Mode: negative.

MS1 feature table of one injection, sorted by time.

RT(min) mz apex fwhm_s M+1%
17.29 860.628 5.3e1 7 -
17.29 672.523 4.5e1 4 -
17.29 991.716 3.4e1 3 -
17.29 1061.741 3.1e1 3 -
17.29 924.659 2.8e1 7 -
17.30 1036.751 4.8e1 4 -
17.30 715.514 4.1e1 4 -
17.30 1006.735 3.8e1 3 -
17.30 935.668 3.4e1 3 -
17.30 925.223 2.2e1 6 -
17.31 1021.725 5.4e1 9 -
17.31 1085.746 3.9e1 4 -
17.31 875.689 3.7e1 4 -
17.31 868.687 3.7e1 10 -
17.31 898.655 2.4e1 5 -
17.31 172.835 2.0e1 5 -
17.31 1102.740 1.9e1 4 -
17.32 913.688 5.6e1 6 -
17.32 1020.724 3.6e1 6 -
17.32 993.707 2.9e1 6 -
17.32 1109.787 1.8e1 5 -
17.33 978.687 2.3e1 4 -
17.33 541.435 1.5e1 2 -
17.33 727.495 4.6e1 3 -
17.33 483.348 3.5e1 3 -
17.33 960.694 2.8e1 4 -
17.33 489.396 2.1e1 5 -
17.34 349.241 4.2e1 5 -
17.34 1122.845 3.6e1 7 -
17.34 790.569 2.5e1 6 -
17.34 1043.730 1.6e1 3 -
17.34 1137.833 1.5e1 4 -
17.34 974.724 1.4e1 4 -
17.35 496.330 3.1e1 5 -
17.35 1107.817 3.1e1 5 -
17.35 201.805 2.1e1 4 -
17.35 828.636 1.6e1 5 -
17.36 117.924 5.6e1 15 -
17.36 686.506 4.3e1 4 67
17.36 1105.777 2.9e1 4 -
17.36 236.814 1.9e1 2 -
17.36 264.169 1.8e1 8 -
17.37 1022.729 4.3e1 17 -
17.37 832.618 3.2e1 3 -
17.37 1169.823 2.9e1 5 -
17.37 783.605 2.5e1 3 -
17.37 940.688 2.2e1 4 -
17.37 858.622 1.4e1 5 -
17.38 881.658 4.0e1 4 -
17.38 1092.765 3.5e1 9 -
17.38 956.687 3.1e1 6 -
17.39 627.433 4.3e1 4 -
17.39 1020.734 4.2e1 4 -
17.39 938.672 2.7e1 9 -
17.39 1003.703 2.5e1 8 -
17.39 720.583 2.1e1 5 -
17.39 438.338 2.0e1 6 -
17.39 249.152 1.8e1 5 -
17.39 705.472 1.8e1 7 -
17.39 1075.762 1.6e1 6 -
17.39 914.680 5.2e1 6 -
17.39 234.819 4.1e1 3 -
17.39 753.550 3.2e1 10 -
17.39 952.680 1.8e1 4 -
17.40 1019.705 5.4e1 7 -
17.40 1091.787 5.3e1 5 -
17.40 113.926 5.0e1 32 -
17.40 1093.775 3.4e1 5 -
17.40 798.597 3.3e1 10 -
17.40 819.580 2.7e1 3 -
17.40 1024.742 2.1e1 7 -
17.40 962.692 1.9e1 6 -
17.40 1124.815 1.6e1 4 -
17.41 480.324 3.5e1 8 -
17.41 1001.602 3.0e1 5 -
17.41 453.347 2.9e1 5 -
17.41 950.679 2.4e1 4 -
17.42 897.655 3.1e1 5 -
17.42 726.551 1.9e1 4 -
17.42 1034.745 1.8e1 5 -
17.42 201.800 1.7e1 6 -
17.43 859.637 5.0e1 2 -
17.43 955.693 4.5e1 4 -
17.43 1092.788 4.1e1 5 -
17.43 1037.749 3.2e1 5 -
17.43 483.337 2.9e1 6 -
17.43 989.667 2.7e1 4 -
17.43 853.678 2.5e1 5 -
17.43 1179.837 2.4e1 5 -
17.43 1102.756 2.1e1 5 -
17.43 828.579 1.6e1 6 -
17.43 740.564 1.4e1 3 -
17.44 767.622 5.2e1 6 -
17.44 959.692 4.0e1 3 -
17.44 922.670 3.0e1 9 -
17.44 1095.783 2.8e1 9 -
17.44 406.270 2.7e1 7 -
17.44 339.197 1.8e1 4 -
17.44 695.530 4.9e1 5 -
17.44 667.509 4.2e1 6 -
17.44 493.347 2.6e1 4 -
17.44 994.724 2.4e1 6 -
17.45 868.672 5.0e1 8 -
17.45 1079.753 4.4e1 3 -
17.45 682.502 2.8e1 5 -
17.45 574.426 2.5e1 3 -
17.45 1081.771 2.3e1 5 -
17.46 978.713 2.2e1 7 -
17.46 773.621 2.0e1 4 -
17.47 653.489 2.2e1 3 -
17.47 1134.833 1.8e1 4 -
17.48 1036.753 5.7e1 6 -
17.48 1078.760 5.2e1 9 -
17.48 199.850 4.3e1 14 -
17.48 132.898 3.0e1 10 -
17.48 925.228 2.5e1 11 -
17.48 703.483 2.1e1 4 -
17.48 965.667 2.0e1 3 -
17.49 711.508 5.6e1 5 -
17.49 767.633 4.7e1 4 -
17.49 695.547 3.6e1 4 -
17.49 496.342 3.1e1 4 -
17.50 846.622 5.2e1 21 -
17.50 485.286 3.8e1 4 -
17.50 869.668 3.5e1 4 -
17.50 1050.749 4.0e1 11 -
17.50 682.519 3.3e1 7 -
17.50 723.570 2.9e1 3 -
17.50 735.589 2.2e1 4 -
17.51 1079.778 4.5e1 8 -
17.51 805.604 4.5e1 4 -
17.51 1006.722 4.5e1 6 -
17.51 768.626 3.6e1 4 -
17.51 938.662 3.1e1 4 -
17.51 153.867 2.6e1 14 -
17.51 120.897 1.7e1 3 -
17.52 117.924 5.1e1 12 -
17.52 234.818 4.8e1 8 -
17.52 992.710 3.0e1 6 -
17.52 170.832 2.4e1 9 -
17.52 201.801 2.0e1 3 -
17.52 750.595 1.5e1 3 -
17.53 831.621 5.3e1 7 -
17.53 817.600 4.9e1 5 -
17.53 782.643 3.2e1 4 -
17.53 1105.765 2.9e1 5 -
17.54 1008.738 5.6e1 14 -
17.54 883.659 5.4e1 6 -
17.54 1037.767 5.4e1 4 -
17.54 926.695 5.4e1 4 -
17.54 437.332 5.0e1 5 -
17.54 482.336 4.9e1 8 -
17.54 781.625 4.6e1 5 -
17.54 911.674 4.2e1 6 -
17.54 574.447 3.5e1 9 -
17.54 960.675 3.5e1 5 -
17.54 799.614 3.4e1 5 -
17.54 672.484 3.1e1 5 -
17.54 993.748 2.7e1 5 -
17.54 780.594 1.5e1 5 -
17.55 349.237 4.9e1 3 -
17.55 719.552 4.1e1 10 -
17.55 1092.773 4.1e1 9 -
17.55 1023.715 3.7e1 5 -
17.55 643.439 3.7e1 4 -
17.55 920.685 3.5e1 8 -
17.55 832.598 2.8e1 4 -
17.55 783.611 2.8e1 5 -
17.56 1020.718 4.2e1 7 -
17.56 113.925 3.7e1 20 -
17.56 741.494 3.6e1 4 -
17.56 947.693 3.5e1 4 -
17.56 1086.771 2.4e1 4 96
17.56 651.532 1.1e1 4 -
17.57 1021.733 4.6e1 3 -
17.57 759.578 3.7e1 7 -
17.57 656.503 3.0e1 8 -
17.57 597.407 1.3e1 4 -
17.58 975.689 2.1e1 4 -
17.59 787.573 4.8e1 4 -
17.59 800.617 2.0e1 5 -
17.60 933.687 3.3e1 4 88
17.60 169.837 3.0e1 3 -
17.60 820.566 2.9e1 5 -
17.61 485.287 5.5e1 10 -
17.61 867.667 5.2e1 5 -
17.61 926.705 5.2e1 4 -
17.61 691.486 3.9e1 3 -
17.61 531.440 3.1e1 5 -
17.61 979.676 3.0e1 7 -
17.61 924.678 2.5e1 4 -
17.61 910.654 2.2e1 5 -
17.61 127.896 1.9e1 3 -
17.61 815.592 2.7e1 5 -
17.61 977.716 2.6e1 4 -
17.61 1047.742 2.3e1 7 -
17.62 860.604 4.7e1 3 -
17.62 627.447 4.5e1 8 -
17.62 890.674 3.8e1 6 -
17.62 1105.793 3.7e1 11 62
17.62 832.608 3.6e1 7 -
17.63 847.615 4.8e1 8 -
17.63 805.594 4.3e1 3 -
17.63 796.600 3.4e1 11 -
17.63 706.566 2.2e1 4 -
17.63 692.537 2.0e1 4 -
17.64 831.620 5.2e1 5 -
17.64 199.848 5.0e1 5 -
17.64 703.471 4.3e1 6 -
17.64 1019.716 4.2e1 7 -
17.64 781.621 3.9e1 3 -
17.64 942.662 2.5e1 6 -
17.65 914.668 5.0e1 4 -
17.65 495.322 4.8e1 9 -
17.65 993.706 2.9e1 5 -
17.65 806.623 2.9e1 4 -
17.65 891.658 2.5e1 4 -
17.65 876.670 2.3e1 7 -
17.65 1133.811 1.9e1 5 -
17.65 1080.794 1.8e1 4 -
17.66 874.671 4.9e1 6 -
17.66 881.653 3.7e1 3 -
17.66 695.525 3.6e1 7 -
17.66 938.677 2.6e1 5 -
17.66 799.593 4.0e1 7 -
17.66 797.596 3.9e1 6 -
17.66 777.452 2.7e1 4 -
17.66 726.579 1.8e1 5 -
17.67 944.703 4.7e1 7 -
17.67 911.673 4.2e1 4 -
17.67 947.665 3.7e1 6 -
17.67 1020.760 2.7e1 5 -
17.67 729.519 2.4e1 6 -
17.67 1122.837 2.4e1 4 -
17.67 468.325 2.1e1 6 -
17.68 1007.722 5.6e1 8 -
17.68 955.697 5.4e1 9 -
17.68 437.343 4.9e1 8 -
17.68 861.605 4.2e1 5 -
17.68 940.664 3.0e1 8 -
17.68 830.605 2.3e1 4 -
17.69 955.712 5.7e1 5 -
17.69 803.550 3.9e1 13 -
17.69 1023.740 3.3e1 3 -
17.69 1033.744 2.2e1 5 -
17.69 169.834 1.5e1 4 -
17.70 874.658 4.4e1 6 -
17.70 843.615 3.4e1 4 -
17.70 952.670 2.4e1 3 -
17.71 1037.765 5.3e1 9 -
17.71 1005.724 5.1e1 14 -
17.71 1019.737 4.4e1 6 -
17.71 1121.821 3.5e1 10 -
17.71 939.686 3.4e1 6 -
17.71 949.678 2.9e1 7 -
17.71 946.673 2.9e1 8 -
17.71 960.655 2.8e1 4 -
17.71 339.195 2.5e1 5 -
17.71 1135.825 2.4e1 7 -
17.71 912.668 2.3e1 5 -
17.71 1080.763 2.3e1 4 -
17.71 879.674 2.2e1 3 -
17.71 645.547 1.5e1 3 -
17.72 1049.756 5.0e1 8 -
17.72 926.689 4.5e1 9 -
17.72 656.516 4.4e1 11 -
17.72 117.922 4.0e1 4 -
17.72 635.426 3.5e1 5 -
17.72 713.174 2.1e1 7 -
17.72 895.668 2.1e1 4 -
17.72 950.696 2.0e1 4 -
17.72 943.683 5.7e1 4 82
17.72 1092.779 3.9e1 9 91
17.72 951.667 3.4e1 4 -
17.72 875.690 2.9e1 4 -
17.72 170.830 2.5e1 5 -
17.72 1103.770 2.1e1 4 -
17.73 137.890 4.4e1 9 -
17.73 905.689 4.0e1 4 -
17.73 1078.775 3.8e1 7 -
17.73 935.669 3.3e1 4 -
17.73 170.835 3.2e1 11 -
17.74 919.662 4.1e1 6 -
17.74 581.443 3.1e1 5 -
17.74 921.687 2.7e1 4 -
17.74 726.534 2.5e1 5 -
17.75 881.657 3.6e1 5 -
17.76 200.859 5.6e1 7 -
17.76 933.696 4.2e1 3 -
17.76 932.711 4.2e1 6 -
17.76 961.651 3.2e1 6 -
17.76 132.899 3.0e1 10 -
17.76 1137.831 2.9e1 4 -
17.76 643.425 2.6e1 3 -
17.76 979.741 2.2e1 3 -
17.76 734.541 1.7e1 2 -
17.77 1006.726 4.3e1 9 -
17.77 956.716 3.4e1 5 -
17.77 482.323 2.8e1 3 -
17.77 236.817 2.5e1 3 -
17.77 884.648 5.1e1 22 -
17.77 1007.700 4.9e1 3 -
17.77 1067.760 2.2e1 6 -
17.77 164.836 2.0e1 12 -
17.77 531.430 1.8e1 5 -
17.78 527.438 3.3e1 5 -
17.78 768.628 1.9e1 3 -
17.83 663.540 5.2e1 4 -
17.87 416.585 2.4e1 3 -
17.88 200.811 3.5e1 3 -
17.88 286.723 3.3e1 3 -
17.88 374.638 2.8e1 2 -
17.88 376.639 2.6e1 3 -
17.88 421.642 1.8e1 3 -
17.90 143.869 4.0e1 4 -
17.90 235.779 2.9e1 5 -
17.90 181.839 2.9e1 3 -
17.90 177.848 2.7e1 4 -
17.91 396.700 3.3e1 2 -
17.91 122.895 2.9e1 8 -
17.91 308.762 2.2e1 3 -
17.91 107.906 1.6e1 6 -
17.92 180.854 4.1e1 4 -
17.92 207.830 4.1e1 10 -
17.92 242.805 3.4e1 6 -
17.92 667.544 2.0e1 6 -
17.92 165.841 1.6e1 3 -
17.93 207.834 5.5e1 10 -
17.93 289.796 4.1e1 7 -
17.93 552.631 2.9e1 5 -
17.93 245.807 2.7e1 8 -
17.93 100.933 2.1e1 7 -
17.94 208.841 3.3e1 5 -
17.94 140.868 2.5e1 4 -
17.94 517.658 2.2e1 4 -
17.94 324.771 4.9e1 7 -
17.94 496.700 2.1e1 3 -
17.94 165.838 1.4e1 4 -
17.95 558.670 3.1e1 3 -
17.95 527.675 3.0e1 4 -
17.95 398.746 1.7e1 4 -
17.95 752.566 1.4e1 4 -
17.96 138.870 5.3e1 7 -
17.96 252.830 4.7e1 6 -
17.96 172.868 4.5e1 5 -
17.96 103.919 2.7e1 7 -
17.96 412.746 2.1e1 5 -
17.97 135.902 3.7e1 7 -
17.97 182.860 3.3e1 4 -
17.97 667.623 1.5e1 3 -
17.98 164.841 3.9e1 2 -
17.98 661.618 2.0e1 6 -
17.98 100.910 1.2e1 4 -
17.99 299.819 2.9e1 3 -
17.99 318.795 2.0e1 7 -
17.99 771.553 1.8e1 4 -
17.99 182.896 2.7e1 12 -
17.99 788.551 2.1e1 6 -
18.00 414.747 3.0e1 3 -
18.00 290.798 2.1e1 6 -
18.01 570.699 5.4e1 7 -
18.01 334.793 4.7e1 2 -
18.01 541.709 4.1e1 5 -
18.01 145.930 3.8e1 22 -
18.01 379.785 3.3e1 10 -
18.01 208.837 2.1e1 3 -
18.01 481.699 1.2e1 4 -
18.02 134.872 3.8e1 7 -
18.02 525.700 3.8e1 8 -
18.02 658.634 2.6e1 11 -
18.02 566.719 2.3e1 5 -
18.02 554.709 1.9e1 8 -
18.02 742.557 1.6e1 5 -
18.02 378.778 1.4e1 5 -
18.02 192.894 7.6e0 3 -
18.03 130.886 2.3e1 3 -
18.03 613.653 2.2e1 4 -
18.03 260.860 2.1e1 5 -
18.03 299.828 1.6e1 5 -
18.03 102.909 1.5e1 6 -
18.03 346.790 1.2e1 5 -
18.04 218.867 5.3e1 11 -
18.05 137.007 4.8e1 13 -
18.05 642.628 2.5e1 5 -
18.05 716.649 2.4e1 4 -
18.05 164.846 2.3e1 4 -
18.05 115.917 1.4e1 5 -
18.05 722.564 2.2e1 3 -
18.05 138.904 1.9e1 3 -
18.05 452.732 1.8e1 4 -
18.05 117.934 1.7e1 11 -
18.05 387.787 1.6e1 5 -
18.06 443.764 9.1e0 5 -
18.07 560.682 3.0e1 3 -
18.08 743.534 1.0e1 4 -
18.08 732.620 8.1e0 4 -
18.09 408.779 3.2e1 5 -
18.09 215.865 1.1e1 4 -
18.10 252.825 2.4e1 3 -
18.10 774.548 1.2e1 4 -
